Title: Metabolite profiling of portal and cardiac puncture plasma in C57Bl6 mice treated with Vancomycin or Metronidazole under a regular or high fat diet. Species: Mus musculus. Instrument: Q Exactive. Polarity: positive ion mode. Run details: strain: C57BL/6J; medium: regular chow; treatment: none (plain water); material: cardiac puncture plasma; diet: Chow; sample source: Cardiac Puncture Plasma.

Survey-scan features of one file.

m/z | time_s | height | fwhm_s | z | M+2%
480.275 | 116 | 2.1e6 | 2 | 1 | -
76.271 | 116 | 2.0e6 | 1 | - | -
244.189 | 116 | 1.7e6 | 2 | - | -
289.162 | 116 | 1.6e6 | 2 | 1 | -
263.147 | 116 | 1.6e6 | 3 | 1 | -
436.230 | 116 | 1.4e6 | 2 | 1 | -
755.553 | 116 | 1.2e6 | 2 | 1 | 15
139.074 | 116 | 1.0e6 | 5 | - | -
559.170 | 116 | 9.7e5 | 2 | 1 | -
389.151 | 116 | 9.3e5 | 2 | 1 | 36
211.168 | 116 | 8.0e5 | 2 | 1 | -
452.391 | 116 | 6.9e5 | 2 | - | -
700.565 | 116 | 6.6e5 | 2 | 1 | -
438.376 | 116 | 5.6e5 | 2 | - | -
784.658 | 116 | 5.3e5 | 2 | 1 | -
468.386 | 116 | 5.3e5 | 2 | - | -
683.127 | 116 | 5.1e5 | 4 | - | -
489.206 | 116 | 5.0e5 | 2 | - | -
172.169 | 116 | 4.9e5 | 2 | - | -
344.093 | 116 | 4.9e5 | 2 | - | -
511.346 | 116 | 4.7e5 | 2 | - | -
543.372 | 116 | 4.4e5 | 2 | - | -
306.189 | 116 | 4.3e5 | 2 | - | -
205.106 | 116 | 3.9e5 | 2 | - | -
738.527 | 116 | 3.6e5 | 2 | 1 | -
156.101 | 116 | 3.4e5 | 3 | - | -
175.147 | 116 | 3.4e5 | 2 | - | -
645.286 | 116 | 3.3e5 | 3 | - | -
377.168 | 116 | 3.3e5 | 2 | - | -
496.418 | 116 | 3.0e5 | 2 | - | -
154.085 | 116 | 3.0e5 | 3 | - | -
432.103 | 116 | 2.9e5 | 2 | - | -
540.231 | 116 | 2.9e5 | 2 | - | -
344.130 | 116 | 2.6e5 | 2 | - | -
482.401 | 116 | 2.5e5 | 1 | - | -
359.121 | 116 | 2.4e5 | 3 | - | -
783.583 | 116 | 2.4e5 | 2 | - | -
466.407 | 116 | 2.3e5 | 1 | - | -
219.157 | 116 | 2.3e5 | 2 | - | -
404.272 | 116 | 2.3e5 | 2 | - | -
